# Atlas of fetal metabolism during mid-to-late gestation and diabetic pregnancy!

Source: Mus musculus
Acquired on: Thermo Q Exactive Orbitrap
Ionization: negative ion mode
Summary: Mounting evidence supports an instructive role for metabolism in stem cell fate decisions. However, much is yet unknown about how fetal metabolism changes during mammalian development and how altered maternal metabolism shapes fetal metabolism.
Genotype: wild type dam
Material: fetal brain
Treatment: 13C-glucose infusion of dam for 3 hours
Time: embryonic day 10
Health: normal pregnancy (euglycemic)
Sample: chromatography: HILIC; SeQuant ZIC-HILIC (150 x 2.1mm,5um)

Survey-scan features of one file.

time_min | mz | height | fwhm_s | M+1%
7.89 | 244.0320 | 5.1e4 | 15 | -
7.89 | 209.0679 | 5.1e4 | 21 | -
7.89 | 182.0837 | 5.0e4 | 18 | -
7.89 | 316.0821 | 4.8e4 | 24 | -
7.89 | 287.0993 | 4.8e4 | 24 | -
7.89 | 72.0074 | 4.2e4 | 21 | -
7.89 | 177.0301 | 3.9e4 | 18 | -
7.89 | 498.1438 | 3.1e4 | 31 | -
7.94 | 146.0320 | 2.3e5 | 21 | -
7.94 | 476.1619 | 1.9e5 | 18 | 44
7.94 | 548.1872 | 1.6e5 | 18 | -
7.94 | 98.9721 | 1.6e5 | 24 | -
7.94 | 294.0496 | 1.5e5 | 15 | -
7.94 | 226.0469 | 1.3e5 | 21 | -
7.94 | 147.0529 | 1.2e5 | 18 | -
7.94 | 695.2408 | 1.2e5 | 18 | 48
7.94 | 146.0900 | 1.1e5 | 18 | -
7.94 | 337.1261 | 1.1e5 | 24 | -
7.94 | 512.1747 | 9.9e4 | 15 | -
7.94 | 245.0549 | 9.7e4 | 18 | -
7.94 | 218.0337 | 9.7e4 | 21 | -
7.94 | 201.0580 | 9.7e4 | 18 | -
7.94 | 162.9560 | 8.2e4 | 609 | -
7.94 | 182.9337 | 8.1e4 | 43 | -
7.94 | 242.0782 | 8.1e4 | 18 | -
7.94 | 154.0254 | 6.9e4 | 21 | -
7.94 | 257.0893 | 5.1e4 | 12 | -
7.94 | 266.0397 | 4.2e4 | 24 | -
7.94 | 878.3039 | 3.8e4 | 15 | -
7.94 | 138.9783 | 3.7e4 | 21 | -
7.94 | 184.9322 | 3.1e4 | 339 | -
7.94 | 185.0799 | 3.0e4 | 167 | -
7.94 | 183.0279 | 2.5e4 | 21 | -
7.94 | 155.1059 | 2.5e4 | 27 | -
7.99 | 156.0282 | 3.1e5 | 24 | -
7.99 | 135.0382 | 2.2e5 | 12 | 16
7.99 | 96.9781 | 2.0e5 | 27 | -
7.99 | 96.9582 | 1.5e5 | 18 | -
7.99 | 315.0792 | 1.3e5 | 31 | -
7.99 | 96.9720 | 6.0e4 | 18 | -
7.99 | 180.9503 | 6.0e4 | 31 | -
7.99 | 349.1180 | 5.0e4 | 21 | -
7.99 | 144.9737 | 4.6e4 | 86 | -
7.99 | 96.9932 | 4.1e4 | 24 | -
7.99 | 441.1021 | 4.1e4 | 12 | -
7.99 | 297.0808 | 3.8e4 | 18 | -
7.99 | 250.0916 | 3.6e4 | 12 | -
7.99 | 100.0386 | 2.9e4 | 40 | -
7.99 | 301.9800 | 2.7e4 | 28 | -
7.99 | 241.2156 | 2.6e4 | 31 | -
7.99 | 261.1480 | 2.0e4 | 34 | -
8.04 | 146.0235 | 3.4e5 | 12 | -
8.04 | 174.0239 | 9.9e4 | 15 | -
8.04 | 283.1032 | 9.9e4 | 18 | -
8.04 | 673.2430 | 9.0e4 | 12 | -
8.04 | 174.0998 | 7.9e4 | 18 | -
8.04 | 174.0517 | 7.8e4 | 12 | -
8.04 | 213.0152 | 7.7e4 | 21 | -
8.04 | 490.1775 | 7.1e4 | 15 | -
8.04 | 160.0369 | 6.4e4 | 15 | -
8.04 | 526.1900 | 5.4e4 | 15 | -
8.04 | 160.0655 | 4.9e4 | 12 | -
8.04 | 317.1112 | 4.7e4 | 19 | -
8.04 | 173.0912 | 4.1e4 | 18 | -
8.04 | 267.0717 | 3.9e4 | 21 | -
8.04 | 88.9863 | 3.6e4 | 71 | -
8.09 | 142.0491 | 2.8e5 | 22 | -
8.09 | 334.1235 | 2.0e5 | 21 | -
8.09 | 175.0360 | 1.9e5 | 18 | -
8.09 | 178.0526 | 1.2e5 | 18 | -
8.09 | 131.0807 | 1.1e5 | 22 | -
8.09 | 382.0982 | 7.2e4 | 15 | -
8.09 | 89.0420 | 6.4e4 | 22 | -
8.09 | 357.1044 | 6.2e4 | 15 | -
8.09 | 218.0290 | 6.1e4 | 58 | -
8.09 | 239.0582 | 4.1e4 | 475 | -
8.09 | 127.9971 | 2.8e4 | 49 | -
8.09 | 185.1530 | 2.6e4 | 50 | -
8.14 | 315.0942 | 2.9e5 | 19 | 28
8.14 | 132.0111 | 2.1e5 | 15 | -
8.14 | 132.0337 | 1.3e5 | 12 | -
8.14 | 321.0854 | 1.3e5 | 25 | -
8.14 | 283.0964 | 1.2e5 | 25 | -
8.14 | 247.0378 | 1.2e5 | 19 | -
8.14 | 397.1272 | 1.1e5 | 25 | -
8.14 | 243.0970 | 7.3e4 | 19 | -
8.14 | 301.0635 | 6.1e4 | 16 | -
8.14 | 132.0354 | 5.9e4 | 12 | -
8.14 | 133.0254 | 5.7e4 | 18 | -
8.14 | 296.0804 | 4.6e4 | 22 | -
8.14 | 349.0863 | 3.2e4 | 12 | -
8.14 | 131.9877 | 3.1e4 | 19 | -
8.14 | 194.0280 | 2.8e4 | 59 | -
8.14 | 171.0758 | 2.5e4 | 44 | -
8.14 | 157.0599 | 2.4e4 | 47 | -
8.20 | 131.0331 | 2.5e5 | 22 | 12
8.20 | 115.0382 | 1.4e5 | 28 | -
8.20 | 148.0426 | 9.9e4 | 37 | -
8.20 | 182.0413 | 9.2e4 | 22 | -
8.20 | 287.0482 | 7.0e4 | 13 | -
